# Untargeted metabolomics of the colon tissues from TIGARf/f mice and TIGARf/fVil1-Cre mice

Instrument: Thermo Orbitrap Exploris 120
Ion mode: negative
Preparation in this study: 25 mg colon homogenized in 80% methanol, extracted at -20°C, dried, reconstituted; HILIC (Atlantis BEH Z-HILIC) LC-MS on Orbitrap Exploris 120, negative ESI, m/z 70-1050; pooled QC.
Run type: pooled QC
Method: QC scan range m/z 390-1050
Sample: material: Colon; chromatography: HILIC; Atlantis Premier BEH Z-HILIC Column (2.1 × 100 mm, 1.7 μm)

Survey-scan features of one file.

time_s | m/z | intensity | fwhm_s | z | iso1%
212 | 852.4581 | 1.3e4 | 3 | - | -
214 | 584.9470 | 3.2e4 | 9 | - | -
214 | 502.9436 | 2.6e4 | 9 | - | -
214 | 610.9045 | 2.5e4 | 9 | - | -
214 | 586.9439 | 2.2e4 | 9 | - | -
214 | 748.8663 | 2.0e4 | 8 | - | -
214 | 626.8797 | 1.9e4 | 9 | - | -
214 | 587.9214 | 1.7e4 | 9 | - | -
214 | 750.8656 | 1.7e4 | 3 | - | -
214 | 423.9142 | 1.5e4 | 9 | - | -
214 | 669.8408 | 1.5e4 | 4 | - | -
214 | 830.8706 | 1.5e4 | 8 | - | -
214 | 505.9183 | 1.5e4 | 8 | - | -
214 | 526.9042 | 1.4e4 | 9 | - | -
214 | 764.8445 | 1.3e4 | 9 | - | -
214 | 600.9211 | 1.3e4 | 10 | - | -
214 | 706.8859 | 3.7e4 | 10 | - | -
214 | 608.9082 | 3.6e4 | 9 | - | -
214 | 529.9625 | 3.2e4 | 9 | - | -
214 | 692.9079 | 3.1e4 | 9 | - | -
214 | 788.8894 | 2.7e4 | 9 | - | -
214 | 528.9853 | 2.6e4 | 9 | - | -
214 | 708.8835 | 2.5e4 | 9 | - | -
214 | 666.9511 | 2.5e4 | 9 | - | -
214 | 624.8825 | 2.3e4 | 10 | - | -
214 | 870.8930 | 2.1e4 | 10 | - | -
214 | 611.8823 | 1.9e4 | 9 | - | -
214 | 709.8583 | 1.6e4 | 9 | - | -
214 | 711.8574 | 1.3e4 | 9 | - | -
214 | 438.9667 | 1.3e4 | 9 | - | -
214 | 613.8797 | 1.2e4 | 8 | - | -
214 | 456.9403 | 1.2e4 | 9 | - | -
214 | 627.8563 | 1.2e4 | 9 | - | -
214 | 669.9223 | 1.2e4 | 9 | - | -
214 | 954.8889 | 1.1e4 | 8 | - | -
215 | 480.9847 | 3.3e4 | 10 | - | -
215 | 481.9827 | 2.7e4 | 10 | - | -
215 | 613.9627 | 1.6e4 | 9 | - | -
215 | 695.8822 | 1.5e4 | 8 | - | -
215 | 484.9775 | 1.3e4 | 9 | - | -
